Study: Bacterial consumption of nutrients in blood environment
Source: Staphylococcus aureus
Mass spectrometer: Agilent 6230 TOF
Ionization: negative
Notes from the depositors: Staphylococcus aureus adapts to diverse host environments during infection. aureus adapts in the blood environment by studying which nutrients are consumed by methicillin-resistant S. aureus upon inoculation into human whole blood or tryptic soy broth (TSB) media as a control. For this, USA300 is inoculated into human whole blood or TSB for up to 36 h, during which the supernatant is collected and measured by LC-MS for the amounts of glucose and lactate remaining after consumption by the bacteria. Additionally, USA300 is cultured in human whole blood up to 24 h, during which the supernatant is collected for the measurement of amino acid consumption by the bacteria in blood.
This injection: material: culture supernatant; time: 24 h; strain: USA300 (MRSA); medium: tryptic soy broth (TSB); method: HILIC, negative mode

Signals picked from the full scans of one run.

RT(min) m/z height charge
6.25 648.854 6.8e3 -
6.25 745.482 6.1e3 1
6.25 617.878 5.9e3 -
6.25 242.102 5.5e3 -
6.27 578.868 2.0e4 1
6.27 134.046 1.6e4 -
6.27 714.843 1.4e4 -
6.27 442.893 1.3e4 -
6.27 86.986 1.2e4 -
6.27 104.953 1.2e4 -
6.27 374.905 1.2e4 -
6.27 380.090 8.2e3 -
6.27 850.819 8.2e3 1
6.27 251.100 6.6e3 -
6.27 460.329 5.3e3 -
6.28 142.979 6.0e3 -
6.28 137.968 5.9e3 -
6.30 180.052 1.0e4 -
6.30 197.962 8.1e3 -
6.30 1021.676 6.8e3 -
6.32 649.512 2.7e4 1
6.32 510.881 1.5e4 -
6.32 177.066 1.1e4 -
6.32 782.831 1.1e4 -
6.32 403.162 9.7e3 -
6.32 506.334 6.9e3 -
6.32 240.089 6.6e3 -
6.32 918.808 5.5e3 -
6.33 204.970 7.2e3 -
6.35 65.999 1.2e4 -
6.35 57.976 1.1e4 -
6.35 172.942 5.8e3 -
6.37 248.039 1.5e4 -
6.37 1065.925 1.4e4 -
6.38 677.544 7.9e3 -
6.40 218.938 1.3e4 -
6.42 237.984 2.0e4 -
6.42 136.863 1.5e4 -
6.42 640.183 1.0e4 1
6.42 172.022 9.7e3 -
6.42 550.214 9.2e3 1
6.42 104.035 6.8e3 -
6.43 572.195 1.7e4 1
6.43 218.935 1.6e4 -
6.43 378.917 6.7e3 -
6.43 708.170 5.2e3 -
6.45 115.920 1.6e4 -
6.45 625.334 6.5e3 1
6.47 132.867 3.3e4 -
6.47 145.923 2.5e4 -
6.47 116.926 8.7e3 -
6.47 146.923 7.5e3 -
6.47 518.148 6.2e3 -
6.48 134.865 3.6e4 -
6.48 1021.676 7.2e3 -
6.48 111.883 5.8e3 -
6.48 1066.928 5.3e3 -
6.52 142.927 1.2e4 -
6.52 141.923 6.9e3 -
6.53 216.933 2.1e4 -
6.55 369.137 5.6e3 -
6.55 155.873 5.2e3 -
6.57 440.251 5.9e3 -
6.57 134.918 5.7e3 -
6.60 154.975 7.2e3 -
6.60 182.984 6.6e3 -
6.62 740.492 8.8e3 -
6.63 915.594 1.7e4 1
6.65 876.822 7.5e3 -
6.65 662.830 5.4e3 -
6.67 740.845 1.4e4 1
6.73 808.833 1.1e4 -
6.73 254.025 9.1e3 -
6.73 549.167 8.2e3 -
6.73 594.844 5.5e3 -
6.73 1037.989 5.5e3 -
6.75 186.037 1.6e4 -
6.75 118.050 1.5e4 -
6.75 413.108 5.3e3 -
6.75 730.818 5.2e3 -
6.77 604.871 1.9e4 -
6.77 672.858 1.7e4 -
6.82 563.182 7.2e3 -
6.82 526.856 5.2e3 -
6.85 824.808 7.5e3 -
6.87 536.883 2.3e4 -
6.87 468.896 2.0e4 -
6.87 892.795 5.2e3 -
6.88 154.035 5.9e3 -
6.88 111.869 5.6e3 -
6.92 373.066 1.2e4 -
6.92 756.820 9.0e3 1
6.93 311.046 1.3e4 -
6.93 182.984 5.4e3 -
6.95 304.034 5.5e3 -
6.98 363.128 4.6e4 1
6.98 243.059 2.0e4 1
6.98 301.150 1.9e4 1
6.98 652.370 5.3e3 -
7.00 379.122 2.6e4 1
